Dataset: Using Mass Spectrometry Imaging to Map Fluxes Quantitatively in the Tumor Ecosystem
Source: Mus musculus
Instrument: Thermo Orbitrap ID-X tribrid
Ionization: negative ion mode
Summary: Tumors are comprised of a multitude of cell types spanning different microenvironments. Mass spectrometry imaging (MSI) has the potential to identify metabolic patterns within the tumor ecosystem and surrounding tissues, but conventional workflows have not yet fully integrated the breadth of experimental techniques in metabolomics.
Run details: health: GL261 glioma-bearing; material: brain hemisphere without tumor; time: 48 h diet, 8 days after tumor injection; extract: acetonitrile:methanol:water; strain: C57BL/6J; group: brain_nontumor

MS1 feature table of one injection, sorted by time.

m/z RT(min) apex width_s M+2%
91.039 2.94 5.4e3 13 -
88.040 2.94 5.4e3 8 -
171.066 2.94 5.3e3 24 -
102.056 2.94 3.9e3 15 -
820.566 2.94 3.8e3 25 -
140.986 2.94 3.7e3 15 -
144.030 2.94 3.0e3 9 -
121.041 2.94 2.9e3 15 -
100.986 2.94 2.6e3 40 -
145.014 2.94 2.3e3 17 -
315.003 2.94 2.2e3 15 -
167.057 2.94 2.1e3 22 -
146.973 2.94 2.1e3 9 -
324.953 2.94 2.0e3 11 -
202.969 2.94 1.8e3 15 -
454.912 2.94 1.8e3 9 -
250.990 2.94 1.5e3 11 -
848.601 2.94 1.4e3 13 -
194.906 2.97 1.9e4 10 -
100.053 2.97 8.9e3 17 -
157.123 2.97 8.7e3 10 -
143.035 2.97 4.5e3 13 -
171.139 2.97 3.2e3 37 -
178.051 2.97 3.0e3 19 -
130.087 2.97 2.8e3 49 -
337.898 2.97 2.1e3 21 -
155.947 2.97 2.0e3 15 -
480.910 2.97 1.6e3 11 -
154.947 3.00 2.3e4 25 -
71.014 3.00 1.0e4 19 -
101.061 3.00 6.7e3 23 -
302.001 3.00 3.1e3 15 -
794.557 3.00 1.7e3 25 -
117.036 3.00 1.7e3 13 -
144.975 3.00 1.6e3 34 -
320.062 3.00 1.4e3 17 -
111.018 3.03 8.5e3 8 -
276.932 3.03 7.5e3 21 -
235.954 3.03 5.6e3 23 -
258.921 3.03 5.2e3 67 -
722.353 3.03 4.0e3 19 -
255.229 3.03 3.9e3 29 -
143.108 3.03 3.4e3 28 -
75.962 3.03 2.9e3 55 -
126.904 3.03 2.7e3 36 -
194.940 3.03 2.7e3 12 -
173.957 3.03 2.6e3 13 -
275.935 3.03 2.4e3 17 -
162.982 3.03 1.8e3 30 -
454.318 3.03 1.4e3 27 -
525.664 3.03 1.3e3 29 -
164.058 3.03 1.3e3 10 -
146.046 3.06 6.6e3 17 -
96.976 3.06 3.4e3 36 -
241.217 3.06 1.7e3 41 -
663.569 3.06 1.6e3 66 -
173.045 3.06 1.4e3 25 -
96.977 3.10 2.4e4 15 -
171.066 3.10 2.0e4 8 -
369.061 3.10 2.0e4 12 5
328.045 3.10 1.1e4 19 -
111.009 3.10 1.1e4 38 -
87.009 3.10 6.5e3 27 -
284.268 3.10 5.3e3 150 -
110.025 3.10 5.3e3 6 -
88.040 3.10 5.0e3 12 -
79.030 3.10 4.5e3 30 -
171.139 3.10 2.9e3 10 -
169.098 3.10 2.5e3 52 -
154.087 3.10 2.4e3 31 -
144.030 3.10 2.4e3 12 -
94.030 3.10 1.7e3 15 -
191.056 3.10 1.7e3 15 -
125.900 3.10 1.6e3 37 -
821.568 3.10 1.5e3 44 -
255.227 3.10 1.4e3 19 -
143.035 3.13 1.3e4 13 -
219.015 3.13 1.1e4 73 -
189.040 3.13 9.4e3 8 -
119.035 3.13 7.7e3 17 -
372.105 3.13 7.0e3 12 -
155.002 3.13 6.1e3 17 -
131.035 3.13 5.7e3 17 -
121.029 3.13 5.6e3 44 -
117.929 3.13 4.6e3 39 -
93.019 3.13 4.2e3 19 -
98.025 3.13 3.6e3 12 -
102.056 3.13 3.6e3 25 -
87.045 3.13 3.5e3 13 -
178.051 3.13 3.0e3 25 -
99.045 3.13 2.9e3 17 -
115.040 3.13 2.8e3 23 -
171.103 3.13 1.8e3 104 -
152.002 3.13 1.8e3 13 -
435.089 3.13 1.8e3 13 -
273.883 3.13 1.5e3 25 -
88.004 3.13 1.3e3 12 -
92.025 3.16 1.5e4 10 -
99.926 3.16 8.1e3 34 -
265.045 3.16 6.8e3 13 -
189.077 3.16 4.0e3 19 -
117.019 3.16 2.5e3 29 -
509.116 3.16 2.5e3 9 -
112.017 3.16 2.1e3 8 -
281.036 3.16 1.7e3 13 -
572.111 3.16 1.3e3 12 -
171.063 3.19 1.1e4 8 -
381.006 3.19 7.3e3 13 -
187.072 3.19 5.5e3 8 -
322.115 3.19 5.2e3 15 -
279.039 3.19 5.1e3 15 -
417.079 3.19 4.3e3 13 -
502.990 3.19 4.3e3 15 -
123.902 3.19 3.7e3 19 -
217.079 3.19 3.4e3 9 -
72.993 3.19 3.3e3 10 -
454.151 3.19 3.0e3 17 -
509.113 3.19 2.7e3 11 -
834.534 3.19 2.6e3 21 -
514.674 3.19 2.5e3 25 -
140.035 3.19 2.2e3 15 -
484.982 3.19 1.5e3 13 -
501.996 3.19 1.3e3 19 -
342.987 3.19 1.3e3 13 -
136.034 3.23 1.4e4 8 -
425.014 3.23 1.4e4 17 -
289.068 3.23 1.2e4 13 -
495.119 3.23 1.1e4 9 -
110.025 3.23 1.0e4 11 -
157.013 3.23 8.0e3 6 -
415.137 3.23 7.3e3 9 -
130.931 3.23 6.1e3 25 -
117.929 3.23 5.0e3 21 -
390.116 3.23 4.9e3 11 -
159.011 3.23 4.5e3 11 -
256.960 3.23 4.2e3 15 -
461.153 3.23 4.2e3 8 -
200.056 3.23 3.8e3 13 -
424.017 3.23 3.7e3 13 -
303.084 3.23 3.7e3 11 -
82.030 3.23 3.3e3 19 -
494.123 3.23 3.2e3 9 -
190.036 3.23 2.6e3 23 -
129.056 3.23 2.6e3 46 -
152.035 3.23 2.5e3 15 -
327.064 3.23 2.5e3 11 -
122.025 3.23 2.4e3 17 -
443.076 3.23 2.1e3 13 -
94.030 3.23 2.0e3 19 -
274.971 3.23 2.0e3 11 -
723.353 3.23 2.0e3 11 -
253.050 3.23 2.0e3 13 -
303.030 3.23 1.8e3 17 -
347.036 3.23 1.7e3 25 -
669.087 3.23 1.7e3 8 -
360.998 3.23 1.5e3 19 -
189.041 3.26 2.0e4 9 -
78.918 3.26 1.2e4 8 -
379.101 3.26 1.0e4 9 -
127.075 3.26 7.4e3 8 -
187.042 3.26 7.2e3 8 -
173.496 3.26 6.4e3 40 -
401.083 3.26 5.8e3 9 -
73.029 3.26 3.7e3 23 -
237.092 3.26 3.2e3 9 -
346.119 3.26 2.6e3 19 -
93.029 3.26 2.3e3 8 -
154.999 3.26 2.2e3 9 -
218.031 3.26 1.4e3 17 -
598.979 3.26 1.3e3 21 -
363.094 3.26 1.3e3 15 -
293.052 3.29 4.9e3 15 -
136.028 3.29 4.1e3 15 -
245.078 3.29 3.3e3 19 -
74.025 3.29 2.1e3 23 -
225.055 3.29 1.8e3 15 -
322.989 3.32 2.4e4 13 104
80.916 3.32 2.4e4 8 -
157.013 3.32 1.3e4 8 -
142.917 3.32 7.4e3 6 -
78.959 3.32 7.3e3 31 -
140.919 3.32 6.1e3 8 -
101.061 3.32 4.8e3 15 -
723.021 3.32 4.4e3 13 -
195.045 3.32 3.1e3 9 -
482.257 3.32 2.2e3 10 -
147.030 3.35 7.6e3 17 -
102.020 3.35 4.9e3 29 -
124.991 3.35 3.3e3 13 -
140.919 3.38 1.0e4 6 -
92.022 3.38 6.7e3 15 -
254.934 3.38 4.2e3 11 -
114.936 3.38 4.0e3 33 -
169.850 3.38 3.9e3 15 -
135.028 3.38 3.5e3 15 -
178.844 3.38 2.7e3 11 -
180.842 3.38 2.6e3 11 -
167.851 3.38 2.3e3 13 -
134.023 3.38 1.6e3 19 -
269.962 3.38 1.6e3 13 -
339.200 3.38 1.4e3 29 -
171.848 3.38 1.4e3 13 -
86.025 3.38 1.3e3 17 -
252.884 3.41 8.2e3 11 -
254.882 3.41 7.5e3 11 -
102.020 3.41 6.3e3 53 -
93.019 3.41 4.2e3 17 -
165.019 3.41 4.1e3 21 -
252.936 3.41 3.7e3 11 -
332.859 3.41 3.3e3 10 -
74.991 3.41 2.9e3 29 -
115.076 3.41 2.6e3 40 -
525.666 3.41 2.5e3 23 -
330.862 3.41 2.3e3 13 -
127.051 3.41 1.8e3 15 -
84.009 3.41 1.6e3 29 -
163.061 3.41 1.5e3 23 -
192.033 3.41 1.4e3 13 -
709.013 3.45 4.1e3 19 -
514.673 3.45 3.9e3 25 -
182.997 3.45 3.5e3 13 -
199.170 3.45 3.1e3 40 -
143.108 3.45 2.9e3 38 -
709.351 3.45 2.5e3 23 -
177.034 3.45 2.4e3 54 -
78.974 3.45 1.8e3 12 -
821.575 3.45 1.7e3 27 -
145.062 3.45 1.7e3 15 -
231.087 3.45 1.7e3 15 -
96.977 3.48 2.3e4 13 -
157.123 3.48 9.0e3 33 -
164.071 3.48 8.8e3 10 -
315.023 3.48 3.5e3 25 -
515.683 3.48 2.8e3 19 -
135.066 3.48 2.1e3 17 -
415.876 3.48 2.1e3 33 -
285.021 3.48 1.5e3 19 -
75.962 3.51 1.9e4 161 -
78.959 3.51 1.4e4 12 -
344.035 3.51 5.8e3 38 -
193.072 3.51 3.8e3 12 -
87.045 3.51 3.1e3 21 -
144.975 3.51 2.2e3 29 -
358.880 3.51 2.0e3 25 -
708.012 3.51 1.6e3 19 -
476.840 3.51 1.4e3 25 -
848.601 3.51 1.3e3 23 -
77.970 3.54 1.0e4 82 -
155.002 3.54 6.4e3 34 -
93.019 3.54 4.8e3 23 -
102.056 3.54 4.3e3 19 -
732.027 3.54 4.1e3 19 -
154.945 3.54 3.8e3 12 -
515.679 3.54 3.6e3 25 -
311.169 3.54 2.6e3 83 -
325.184 3.54 2.3e3 58 -
475.843 3.54 2.2e3 27 -
502.166 3.54 1.9e3 27 -
142.051 3.54 1.7e3 31 -
83.025 3.58 1.5e4 115 -
254.698 3.58 1.1e4 25 -
173.009 3.58 1.1e4 17 -
140.986 3.58 6.7e3 38 -
88.040 3.58 5.6e3 27 -
123.902 3.58 4.9e3 12 -
83.014 3.58 3.7e3 21 -
155.947 3.58 3.6e3 19 -
99.020 3.58 3.5e3 38 -
132.929 3.58 3.1e3 61 -
91.040 3.58 3.1e3 64 -
171.139 3.58 3.1e3 50 -
130.023 3.58 3.1e3 31 -
255.229 3.58 3.0e3 19 -
723.687 3.58 2.1e3 19 -
515.172 3.58 2.0e3 17 -
721.679 3.58 1.7e3 15 -
371.974 3.58 1.6e3 35 -
126.905 3.61 2.5e4 124 -
99.009 3.61 2.4e4 48 -
101.024 3.61 2.1e4 84 -
85.030 3.61 1.7e4 114 -
293.176 3.61 1.1e4 44 -
87.009 3.61 7.7e3 21 -
130.931 3.61 6.8e3 34 -
731.697 3.61 5.3e3 27 -
185.022 3.61 4.5e3 17 -
101.061 3.61 4.3e3 51 -
335.902 3.61 4.0e3 31 -
147.045 3.61 4.0e3 15 -
170.997 3.61 3.6e3 87 -
253.032 3.61 3.2e3 31 -
87.004 3.61 2.7e3 63 -
239.140 3.61 2.5e3 63 -
221.155 3.61 1.9e3 25 -
203.067 3.61 1.8e3 21 -
236.105 3.61 1.7e3 35 -
521.734 3.61 1.7e3 21 -
303.233 3.61 1.3e3 72 -
322.778 3.61 1.3e3 19 -
107.934 3.61 1.3e3 15 -
347.025 3.61 1.2e3 29 -
722.353 3.64 1.7e4 19 -
336.898 3.64 1.5e4 31 14
104.043 3.64 1.4e4 173 -
235.954 3.64 1.2e4 25 -
276.932 3.64 1.1e4 31 -
157.123 3.64 8.8e3 12 -
194.902 3.64 4.1e3 23 -
172.955 3.64 3.2e3 13 -
338.037 3.64 3.1e3 12 -
515.176 3.64 3.0e3 25 -
117.019 3.64 2.6e3 27 -
79.957 3.64 2.6e3 13 -
197.958 3.64 2.5e3 40 -
174.955 3.64 2.4e3 23 -
313.931 3.64 2.4e3 23 -
546.936 3.64 2.3e3 21 -
74.025 3.64 2.1e3 21 -
116.072 3.64 1.8e3 33 -
413.879 3.64 1.8e3 17 -
89.941 3.64 1.8e3 21 -
179.056 3.64 1.6e3 27 -
416.873 3.64 1.6e3 21 -
129.092 3.64 1.6e3 52 -
257.925 3.64 1.6e3 36 -
468.238 3.64 1.6e3 38 -
227.165 3.64 1.4e3 111 -
274.881 3.64 1.4e3 35 -
236.005 3.67 2.5e4 35 -
147.030 3.67 9.2e3 17 -
198.954 3.67 7.8e3 44 -
414.876 3.67 6.2e3 31 -
254.012 3.67 5.7e3 25 -
114.936 3.67 4.9e3 10 -
522.238 3.67 4.8e3 31 -
173.957 3.67 4.3e3 29 -
100.986 3.67 3.9e3 33 -
275.935 3.67 3.0e3 36 -
255.032 3.67 2.8e3 27 -
508.221 3.67 2.4e3 21 -
482.756 3.67 2.3e3 31 -
277.932 3.67 2.3e3 29 -
95.025 3.67 2.2e3 17 -
354.960 3.67 2.1e3 17 -
722.016 3.67 1.8e3 36 -
426.286 3.67 1.7e3 19 -
298.914 3.67 1.6e3 27 -
525.667 3.67 1.6e3 17 -
370.868 3.67 1.5e3 27 -
96.960 3.67 1.5e3 25 -
233.924 3.67 1.3e3 36 -
160.949 3.67 1.2e3 35 -
473.847 3.67 1.2e3 29 -
173.009 3.70 1.7e4 15 -
272.883 3.70 1.5e4 25 -
145.014 3.70 9.7e3 13 -
232.925 3.70 8.2e3 29 -
117.929 3.70 5.9e3 13 -
372.971 3.70 5.5e3 33 -
194.940 3.70 5.5e3 25 -
474.843 3.70 5.1e3 31 -
396.865 3.70 3.8e3 33 -
501.665 3.70 3.8e3 25 -
292.892 3.70 3.4e3 27 -
310.902 3.70 3.2e3 27 -
142.998 3.70 3.2e3 21 -
273.883 3.70 3.2e3 27 -
233.030 3.70 3.0e3 44 -
350.860 3.70 2.9e3 19 -
192.911 3.70 2.8e3 23 -
187.042 3.70 2.1e3 12 -
156.944 3.70 2.1e3 35 -
450.948 3.70 2.1e3 25 -
105.936 3.70 1.9e3 27 -
365.036 3.70 1.8e3 25 -
174.956 3.70 1.8e3 21 -
663.569 3.70 1.7e3 40 -
236.953 3.70 1.5e3 23 -
328.964 3.70 1.4e3 15 -
238.128 3.70 1.3e3 83 -
174.947 3.70 1.3e3 17 -
194.991 3.70 1.3e3 27 -
99.926 3.74 1.3e4 38 -
190.036 3.74 8.0e3 25 -
195.906 3.74 7.6e3 29 -
152.996 3.74 6.2e3 10 -
155.046 3.74 4.3e3 19 -
149.045 3.74 4.2e3 8 -
169.098 3.74 4.1e3 129 -
347.822 3.74 2.7e3 15 -
79.030 3.74 2.3e3 50 -
118.927 3.74 2.0e3 19 -
176.929 3.74 1.8e3 27 -
134.973 3.74 1.5e3 23 -
518.850 3.74 1.5e3 27 -
100.926 3.74 1.4e3 34 -
105.019 3.77 8.0e3 8 -
123.902 3.77 7.3e3 12 -
114.936 3.77 4.8e3 15 -
168.050 3.77 2.4e3 40 -
